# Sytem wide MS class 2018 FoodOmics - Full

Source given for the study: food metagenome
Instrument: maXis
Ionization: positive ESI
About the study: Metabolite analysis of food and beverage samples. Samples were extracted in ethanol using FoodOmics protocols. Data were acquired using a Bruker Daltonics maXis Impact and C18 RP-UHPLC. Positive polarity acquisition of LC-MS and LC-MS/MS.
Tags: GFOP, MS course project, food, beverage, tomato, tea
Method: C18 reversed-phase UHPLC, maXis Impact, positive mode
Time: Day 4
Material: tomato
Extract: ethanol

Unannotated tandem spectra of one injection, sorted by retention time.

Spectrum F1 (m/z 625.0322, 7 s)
{"mass_to_charge": [393.9709,455.9878,475.9923,477.9897,540.0057,558.0165,622.0291,623.0320],
 "RelativeIntensity": [2.5,2.1,2.6,4.7,11.7,3.9,100.0,17.7]}

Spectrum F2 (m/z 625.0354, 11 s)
{"mass_to_charge": [393.9697,455.9868,475.9933,477.9899,540.0060,558.0157,622.0292,623.0325],
 "RelativeIntensity": [2.8,2.3,3.1,5.0,12.7,4.1,100.0,17.4]}

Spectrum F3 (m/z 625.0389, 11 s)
{"mass_to_charge": [393.9693,455.9870,475.9936,477.9879,540.0058,558.0161,622.0290,623.0322],
 "RelativeIntensity": [2.3,2.2,2.7,4.6,11.7,4.2,100.0,17.8]}

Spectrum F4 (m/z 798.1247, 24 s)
{"mass_to_charge": [160.0754,161.0784,177.1017,178.1059,622.0287,623.0327],
 "RelativeIntensity": [100.0,13.8,18.5,2.5,20.0,3.1]}

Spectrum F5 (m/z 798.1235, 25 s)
{"mass_to_charge": [160.0754,161.0784,177.1022,178.1048,622.0282,623.0337],
 "RelativeIntensity": [100.0,13.0,16.5,2.1,19.9,3.2]}

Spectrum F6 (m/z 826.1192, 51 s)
{"mass_to_charge": [188.0701,189.0737,203.0509,205.0965,622.0284,623.0320,624.0318],
 "RelativeIntensity": [27.0,2.7,2.1,11.5,100.0,16.4,2.6]}

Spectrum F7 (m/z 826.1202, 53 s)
{"mass_to_charge": [188.0702,189.0725,205.0967,622.0286,623.0311,624.0325],
 "RelativeIntensity": [24.6,4.7,10.7,100.0,16.1,2.0]}

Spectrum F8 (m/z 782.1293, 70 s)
{"mass_to_charge": [144.0805,145.0835,161.1075,162.1096,622.0281,623.0304],
 "RelativeIntensity": [100.0,13.3,19.7,3.1,23.2,4.0]}

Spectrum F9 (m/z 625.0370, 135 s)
{"mass_to_charge": [393.9712,455.9879,475.9925,477.9887,540.0057,558.0162,622.0288,623.0315],
 "RelativeIntensity": [2.2,2.2,2.9,3.9,10.8,3.8,100.0,18.5]}

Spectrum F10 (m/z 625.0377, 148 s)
{"mass_to_charge": [393.9710,455.9873,475.9946,477.9899,540.0057,558.0157,622.0291,623.0323],
 "RelativeIntensity": [2.1,2.2,2.6,4.2,11.4,4.1,100.0,17.7]}

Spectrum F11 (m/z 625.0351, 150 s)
{"mass_to_charge": [393.9706,475.9939,477.9896,540.0054,558.0164,622.0293,623.0317],
 "RelativeIntensity": [2.2,2.7,4.5,11.0,3.6,100.0,18.6]}

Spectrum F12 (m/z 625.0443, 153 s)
{"mass_to_charge": [393.9709,455.9857,475.9923,477.9893,540.0067,558.0168,622.0287,623.0318],
 "RelativeIntensity": [2.2,2.0,2.3,4.6,10.5,4.3,100.0,17.2]}

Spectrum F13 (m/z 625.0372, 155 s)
{"mass_to_charge": [393.9699,455.9864,475.9933,477.9892,540.0061,558.0164,622.0291,623.0319],
 "RelativeIntensity": [2.3,2.2,2.7,4.2,11.3,4.0,100.0,17.1]}

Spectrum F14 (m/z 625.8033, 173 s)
{"mass_to_charge": [289.9411,331.9544,351.9605,393.9685,413.9738,415.9719,455.9880,475.9937,477.9908,478.9910,540.0047,541.0086,558.0184,559.0223,622.0278,623.0320,624.0343],
 "RelativeIntensity": [2.3,3.0,2.4,2.8,2.8,2.9,3.5,4.0,4.1,3.4,12.0,8.9,3.4,3.3,56.4,100.0,17.2]}

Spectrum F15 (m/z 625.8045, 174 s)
{"mass_to_charge": [393.9726,413.9769,475.9909,477.9880,478.9898,540.0059,541.0090,558.0168,559.0185,622.0284,623.0318,624.0340],
 "RelativeIntensity": [4.4,2.6,4.0,5.0,3.6,10.5,9.1,4.6,2.5,55.2,100.0,16.1]}

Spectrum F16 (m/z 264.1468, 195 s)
{"mass_to_charge": [98.0600,137.0614,147.0449,173.0581,175.0401,177.0681,186.0316,194.0727,201.0554,205.0649,206.0697,221.0577,222.0674,233.0593,234.0665,235.0736,237.0909,239.0706,249.0532,250.0611,251.0672,261.0543],
 "RelativeIntensity": [44.1,33.5,26.1,21.7,19.5,35.4,42.7,43.0,54.6,88.2,29.6,33.5,84.8,97.4,32.6,19.5,75.0,18.3,24.4,100.0,35.3,22.7]}

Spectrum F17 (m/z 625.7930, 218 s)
{"mass_to_charge": [457.2071,457.7060,458.2113,475.9948,477.9894,478.9915,535.7610,536.2626,536.7612,540.0046,541.0095,544.7673,558.0148,559.0206,592.3864,616.7883,617.2892,617.7877,622.0286,623.0320,624.0345,625.7922],
 "RelativeIntensity": [19.8,9.6,3.6,3.8,5.4,3.9,46.4,28.3,10.1,10.9,8.2,4.2,4.0,3.7,5.4,8.8,7.6,3.4,53.5,100.0,16.4,9.8]}

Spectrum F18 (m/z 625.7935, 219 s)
{"mass_to_charge": [331.9523,393.9706,413.9771,415.9704,455.9871,457.2061,457.7077,475.9956,477.9899,478.9896,535.7618,536.2628,536.7653,540.0069,541.0092,558.0164,559.0182,616.7867,622.0289,623.0314,624.0330,625.7901],
 "RelativeIntensity": [2.7,4.6,3.3,3.3,3.9,8.2,2.9,4.2,5.7,3.8,17.4,11.0,4.6,11.1,9.9,4.6,3.6,3.0,56.2,100.0,19.1,3.5]}

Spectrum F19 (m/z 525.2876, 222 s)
{"mass_to_charge": [177.0561,262.1438,303.0535,523.1389,525.2895],
 "RelativeIntensity": [5.1,7.6,7.4,5.5,100.0]}

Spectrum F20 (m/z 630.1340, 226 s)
{"mass_to_charge": [85.0296,303.0482,324.0219,325.0352,331.0995,430.3242,433.0771,456.1959,457.7143,458.2001,534.7554,535.7542,536.2657,536.7639,590.3721,592.3854,610.4039,617.7950,622.0312],
 "RelativeIntensity": [14.7,64.0,17.9,26.1,100.0,30.4,15.9,22.5,16.4,17.1,26.3,24.6,16.4,56.8,14.7,28.3,22.4,33.1,22.2]}

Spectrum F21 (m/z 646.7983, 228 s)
{"mass_to_charge": [135.0801,149.0954,161.1329,255.2079,273.2201,412.3232,443.3157,457.2060,457.7093,458.2111,512.2412,512.7444,526.7572,527.2577,527.7590,542.2520,542.7522,556.7645,557.2686,557.7623,574.3770,605.3682],
 "RelativeIntensity": [40.6,28.2,17.1,16.8,23.0,11.1,14.6,100.0,55.5,18.0,27.5,16.4,34.8,30.1,10.9,22.7,12.2,27.2,18.6,9.8,12.2,10.8]}

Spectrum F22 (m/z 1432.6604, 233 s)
{"mass_to_charge": [85.0298,127.0355,145.0494,163.0599,472.3383,728.3147,1030.5099,1048.5446,1090.5356,1091.5408,1372.6285,1373.6382,1374.6368,1430.6361,1432.6604],
 "RelativeIntensity": [1.4,1.3,1.1,1.8,1.2,1.1,2.4,1.3,3.4,1.3,10.1,6.0,3.4,2.6,100.0]}

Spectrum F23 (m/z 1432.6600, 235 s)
{"mass_to_charge": [145.0488,287.0548,325.1102,617.1500,1046.5004,1370.6106,1372.6442,1430.6393,1432.6576],
 "RelativeIntensity": [5.0,5.6,4.0,19.5,4.6,7.2,8.4,46.7,100.0]}

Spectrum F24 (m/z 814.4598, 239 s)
{"mass_to_charge": [253.1955,430.3320,543.3324,544.3363,572.3602,573.3615,574.3741,590.3703,591.3727,592.3824,593.3888,632.3807,633.3818,634.3943,650.3928,752.4233,753.4251,754.4379,755.4405,756.4457,812.4435,814.4590],
 "RelativeIntensity": [7.6,5.1,10.6,4.5,26.3,10.2,11.2,27.7,11.2,11.6,4.4,14.6,5.1,6.4,6.6,92.5,43.3,45.1,20.2,5.0,100.0,70.7]}

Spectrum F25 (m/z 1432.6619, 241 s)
{"mass_to_charge": [145.0502,472.3451,592.3856,1030.5288,1048.5277,1049.5415,1090.5488,1091.5492,1210.5875,1211.5907,1212.5782,1270.6110,1271.6074,1272.6151,1273.6257,1274.6373,1300.6300,1372.6405,1373.6525,1432.6614],
 "RelativeIntensity": [2.4,2.4,2.4,3.1,2.8,2.2,3.5,2.3,20.9,5.9,2.6,100.0,62.6,31.2,5.8,4.9,2.1,6.9,2.5,35.3]}

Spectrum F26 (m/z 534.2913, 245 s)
{"mass_to_charge": [97.0289,115.0398,127.0390,145.0506,147.1155,161.1326,163.0392,163.0588,255.2101,256.2122,273.2214,414.3343,415.3394,432.3481,433.3524,435.2785,457.2055,457.7059,458.2080,527.7643,528.2651,528.7641],
 "RelativeIntensity": [3.3,4.6,4.6,8.9,3.2,17.9,4.3,5.3,13.4,3.2,7.8,15.4,5.3,9.2,4.9,5.8,100.0,29.9,7.1,61.2,27.2,5.7]}

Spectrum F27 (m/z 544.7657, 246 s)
{"mass_to_charge": [85.0293,127.0385,145.0495,161.1320,255.2095,273.2208,430.3314,431.3357,435.2762,448.3403,449.3442,457.2062,457.7074,458.2096,527.2552,527.7620,528.2615,535.7615,536.2628,536.7641,537.2677,544.7678],
 "RelativeIntensity": [2.8,2.5,7.9,11.1,9.2,3.1,10.1,3.7,3.2,6.7,2.8,63.8,33.4,7.7,3.3,12.9,3.7,100.0,68.4,23.2,5.2,7.5]}

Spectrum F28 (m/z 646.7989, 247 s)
{"mass_to_charge": [165.0902,433.2635,457.2070,457.7078,512.7443,526.7551,527.2572,527.7626,535.7612,536.2590,536.7655,543.3260,556.7628,557.2755,565.7679,566.2702,590.3723,591.3716,592.3848,616.7859,617.2851,646.7961],
 "RelativeIntensity": [8.3,15.6,29.1,18.3,13.8,43.7,32.6,10.4,100.0,52.7,17.0,9.0,12.0,7.6,26.3,15.1,45.7,14.5,28.8,33.2,34.3,39.3]}

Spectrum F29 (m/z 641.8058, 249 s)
{"mass_to_charge": [115.0358,145.0499,273.2224,430.3311,431.3314,457.2069,457.7106,535.7604,536.2623,536.7652,537.2614,544.7688,592.3850,593.3866,610.3967,611.3956,616.7867,617.2925,617.7931,625.7953,626.2968,626.7983],
 "RelativeIntensity": [5.8,7.3,14.4,37.9,11.3,44.5,34.4,100.0,53.1,26.6,6.4,12.7,30.5,11.2,42.8,6.5,25.6,10.6,6.5,17.9,18.8,8.7]}

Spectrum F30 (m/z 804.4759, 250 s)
{"mass_to_charge": [156.1031,255.2088,273.2222,435.2763,436.2792,575.3531,592.3857,593.3876,594.3961,595.4060,610.3916,611.3897,754.4363,755.4418,756.4428,772.4455,773.4491,774.4560],
 "RelativeIntensity": [4.6,11.1,6.4,18.7,5.1,5.5,76.2,33.6,8.7,4.4,13.3,6.4,59.1,22.7,5.4,100.0,55.7,18.6]}

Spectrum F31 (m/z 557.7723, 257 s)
{"mass_to_charge": [145.0496,149.0954,161.1319,255.2095,273.2208,414.3367,415.3397,457.2061,457.7063,458.2089,474.3589,475.3624,513.2484,518.7604,519.2538,519.7537,527.7634,528.2653,528.7675,529.2667,548.7667,557.7745],
 "RelativeIntensity": [8.9,12.3,10.1,10.5,6.2,19.1,5.3,50.5,27.3,9.4,14.3,5.1,7.1,8.6,12.8,6.9,100.0,66.3,20.7,5.1,5.4,18.0]}

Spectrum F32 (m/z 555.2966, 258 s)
{"mass_to_charge": [97.0279,127.0395,131.0857,145.0486,149.0954,161.1334,163.1117,255.2106,273.2224,414.3380,415.3397,435.2730,457.2057,457.7058,458.2102,474.3549,518.7573,519.2556,527.7635,528.2654,528.7643,548.7682],
 "RelativeIntensity": [4.0,4.5,4.8,8.4,13.2,10.2,6.4,7.1,9.2,18.5,5.7,4.8,61.9,16.9,5.5,12.5,13.0,13.1,100.0,34.4,9.0,6.8]}

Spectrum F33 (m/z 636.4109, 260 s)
{"mass_to_charge": [109.0636,149.0955,161.1337,163.0372,255.2084,256.2152,273.2229,435.2758,436.2718,457.1967,547.3574,548.3615,574.3766,576.3911,577.3935,578.3979,608.7893,609.2952,618.3956,619.4019,633.8391,636.4120],
 "RelativeIntensity": [5.5,11.3,10.2,12.5,46.6,5.7,6.7,49.0,9.4,6.5,19.8,8.3,6.3,100.0,51.7,12.1,7.3,8.2,12.2,6.3,7.5,47.0]}

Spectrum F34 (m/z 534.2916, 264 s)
{"mass_to_charge": [97.0289,121.1017,127.0381,133.0999,140.1086,145.0485,145.1012,161.1315,162.1344,255.2101,273.2205,414.3398,432.3463,435.2785,457.2064,457.7083,458.2093,519.2532,526.7542,527.7646,528.2650,528.7671],
 "RelativeIntensity": [3.5,3.1,3.4,3.2,5.4,5.3,3.2,18.2,3.4,8.7,4.5,8.7,5.5,4.1,100.0,32.9,8.6,3.7,6.5,62.5,18.0,5.8]}

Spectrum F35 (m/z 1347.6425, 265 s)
{"mass_to_charge": [163.0602,273.2195,295.1016,325.1130,401.3392,415.3205,416.3242,417.3318,418.3368,577.3737,578.3754,579.3854],
 "RelativeIntensity": [3.6,2.5,5.9,3.9,3.1,100.0,29.4,8.2,2.2,12.1,4.6,2.0]}

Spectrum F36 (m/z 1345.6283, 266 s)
{"mass_to_charge": [133.0511,145.0502,163.0598,273.2205,295.1026,325.1154,401.3431,415.3204,416.3248,417.3317,418.3378,577.3724,578.3784,579.3876],
 "RelativeIntensity": [2.4,2.0,4.8,2.9,6.8,3.3,3.7,100.0,28.2,10.1,2.3,12.2,5.0,2.9]}

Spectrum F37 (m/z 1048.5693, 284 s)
{"mass_to_charge": [1048.4497,1048.5693],
 "RelativeIntensity": [3.1,100.0]}

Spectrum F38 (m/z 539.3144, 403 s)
{"mass_to_charge": [81.0726,86.0958,95.0862,104.1062,109.1007,137.1328,146.9817,164.9928,184.0726,212.0557,240.0976,263.2372,264.2366,337.2731,338.2756,359.2567,473.1938,474.2194,483.2479,484.2539,539.3135],
 "RelativeIntensity": [2.8,6.9,3.3,3.2,4.1,3.9,100.0,3.5,2.7,4.2,6.1,4.7,2.7,83.4,16.1,7.8,2.7,2.9,70.7,12.7,4.4]}

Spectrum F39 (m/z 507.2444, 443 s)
{"mass_to_charge": [124.9376,170.9789,227.0055,325.2073,433.2090,461.2031,462.2051,507.2458],
 "RelativeIntensity": [12.0,37.2,9.2,6.7,4.3,10.7,7.1,100.0]}

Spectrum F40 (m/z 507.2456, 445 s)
{"mass_to_charge": [124.9367,170.9791,227.0091,325.2133,461.2029,507.2461],
 "RelativeIntensity": [9.4,42.1,10.5,4.6,13.2,100.0]}

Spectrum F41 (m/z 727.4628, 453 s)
{"mass_to_charge": [727.3704,727.4600],
 "RelativeIntensity": [3.1,100.0]}

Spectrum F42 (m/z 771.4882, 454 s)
{"mass_to_charge": [771.4877],
 "RelativeIntensity": [100.0]}

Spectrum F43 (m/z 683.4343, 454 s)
{"mass_to_charge": [507.2465,683.4343],
 "RelativeIntensity": [3.2,100.0]}

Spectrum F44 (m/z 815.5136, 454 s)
{"mass_to_charge": [631.5638,815.5128],
 "RelativeIntensity": [4.3,100.0]}

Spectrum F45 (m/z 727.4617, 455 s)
{"mass_to_charge": [727.4611],
 "RelativeIntensity": [100.0]}

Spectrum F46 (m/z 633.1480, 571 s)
{"mass_to_charge": [357.0704,633.1513],
 "RelativeIntensity": [3.5,100.0]}

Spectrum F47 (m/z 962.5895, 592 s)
{"mass_to_charge": [681.3488,683.3544,737.5429,760.4937,761.4884,962.5887],
 "RelativeIntensity": [7.3,9.6,2.8,5.6,4.0,100.0]}

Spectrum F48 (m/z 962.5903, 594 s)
{"mass_to_charge": [681.3438,682.3494,683.3644,684.3693,736.5366,737.5365,760.4879,799.5347,962.5895],
 "RelativeIntensity": [8.8,2.4,8.7,2.5,9.1,5.8,1.6,2.7,100.0]}

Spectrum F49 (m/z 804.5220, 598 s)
{"mass_to_charge": [146.9801,679.4559,736.5358,737.5417,738.5428,745.4802,763.4180],
 "RelativeIntensity": [5.4,5.5,100.0,43.9,13.0,23.1,5.3]}

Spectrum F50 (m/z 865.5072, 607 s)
{"mass_to_charge": [335.2565,519.2928,520.2913,559.2852,797.5181,798.5200,799.5231,800.5319,819.4982,820.5015],
 "RelativeIntensity": [2.2,10.0,3.0,2.8,100.0,55.1,16.7,2.7,2.9,2.3]}

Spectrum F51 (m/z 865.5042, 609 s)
{"mass_to_charge": [519.2940,520.2968,745.4705,797.5177,798.5212,799.5213],
 "RelativeIntensity": [10.5,5.1,3.4,100.0,59.5,19.1]}

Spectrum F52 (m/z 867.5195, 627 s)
{"mass_to_charge": [299.0704,519.2920,520.2969,521.2898,561.3080,745.4721,799.5338,800.5367,801.5387,802.5547,821.5042],
 "RelativeIntensity": [2.9,6.3,2.1,2.5,4.2,5.5,100.0,64.7,15.1,2.3,3.0]}

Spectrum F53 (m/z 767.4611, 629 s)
{"mass_to_charge": [120.9671,195.0018,323.1932,325.2118,465.2451,467.2511,487.2167,764.5316,765.5311,767.4615],
 "RelativeIntensity": [6.4,6.6,7.1,14.0,6.8,5.9,11.5,4.7,8.9,100.0]}

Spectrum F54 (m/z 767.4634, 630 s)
{"mass_to_charge": [170.9777,226.9521,323.1931,325.2101,326.2171,465.2358,467.2517,487.2190,489.2385,623.5012,765.4460,767.4574],
 "RelativeIntensity": [7.6,5.2,9.7,8.6,4.8,9.1,11.5,7.6,14.6,6.7,5.2,100.0]}

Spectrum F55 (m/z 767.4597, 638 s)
{"mass_to_charge": [170.9796,226.9490,323.1967,325.2127,326.2147,465.2425,467.2454,487.2153,488.2133,489.2353,767.4614],
 "RelativeIntensity": [5.8,3.9,6.8,7.3,3.5,4.7,3.8,9.9,2.7,7.8,100.0]}

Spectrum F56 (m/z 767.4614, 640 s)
{"mass_to_charge": [170.9788,195.0013,216.9223,323.1973,324.1940,325.2118,326.2205,465.2379,466.2400,467.2519,468.2699,487.2176,488.2214,489.2358,490.2482,765.5282,767.4594],
 "RelativeIntensity": [6.2,2.5,3.3,12.5,3.0,12.2,2.7,7.4,3.4,3.8,3.2,9.5,2.9,6.6,3.3,2.6,100.0]}

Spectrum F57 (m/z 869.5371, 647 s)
{"mass_to_charge": [216.9231,521.3126,522.3076,745.4748,801.5497,802.5544,803.5571,804.5581,823.5390,867.3853],
 "RelativeIntensity": [2.9,10.2,4.5,7.8,100.0,58.9,18.7,5.7,3.2,4.0]}

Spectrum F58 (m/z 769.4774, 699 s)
{"mass_to_charge": [170.9798,216.9250,226.9488,325.2131,467.2584,489.2370,490.2466,767.4611,769.4747],
 "RelativeIntensity": [12.6,5.2,15.6,16.4,12.7,8.5,5.4,41.7,100.0]}

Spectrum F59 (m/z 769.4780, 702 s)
{"mass_to_charge": [90.9766,158.9631,170.9773,226.9534,317.8771,323.1929,325.2142,326.2141,467.2524,487.2144,489.2393,490.2490,766.5277,767.4603,769.4734],
 "RelativeIntensity": [3.2,3.5,6.8,12.4,4.5,3.7,13.8,4.7,18.3,3.0,18.1,3.8,3.0,26.0,100.0]}

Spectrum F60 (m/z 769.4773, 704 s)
{"mass_to_charge": [170.9800,216.9232,226.9545,317.8765,325.2107,326.2208,467.2556,489.2289,490.2431,767.4579,769.4771],
 "RelativeIntensity": [5.6,4.5,6.8,4.2,11.0,2.7,13.3,13.7,3.0,16.8,100.0]}

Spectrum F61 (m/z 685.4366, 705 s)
{"mass_to_charge": [317.8756,685.4366],
 "RelativeIntensity": [0.6,100.0]}

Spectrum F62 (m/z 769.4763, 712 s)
{"mass_to_charge": [90.9771,124.9358,170.9828,226.9481,325.2107,326.2161,433.2084,467.2558,468.2519,489.2346,490.2381,491.2363,767.4609,769.4754],
 "RelativeIntensity": [2.0,1.3,3.3,3.7,16.4,3.5,1.9,10.0,5.4,11.7,4.9,1.4,7.4,100.0]}

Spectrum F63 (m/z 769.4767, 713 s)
{"mass_to_charge": [158.9671,170.9777,216.9244,220.9564,226.9516,317.8773,325.2108,326.2160,433.2100,467.2541,468.2536,489.2347,490.2381,491.2477,767.4594,769.4760],
 "RelativeIntensity": [1.1,5.1,1.4,1.3,4.5,1.7,17.8,3.9,1.6,11.3,3.2,14.9,2.9,1.3,4.9,100.0]}
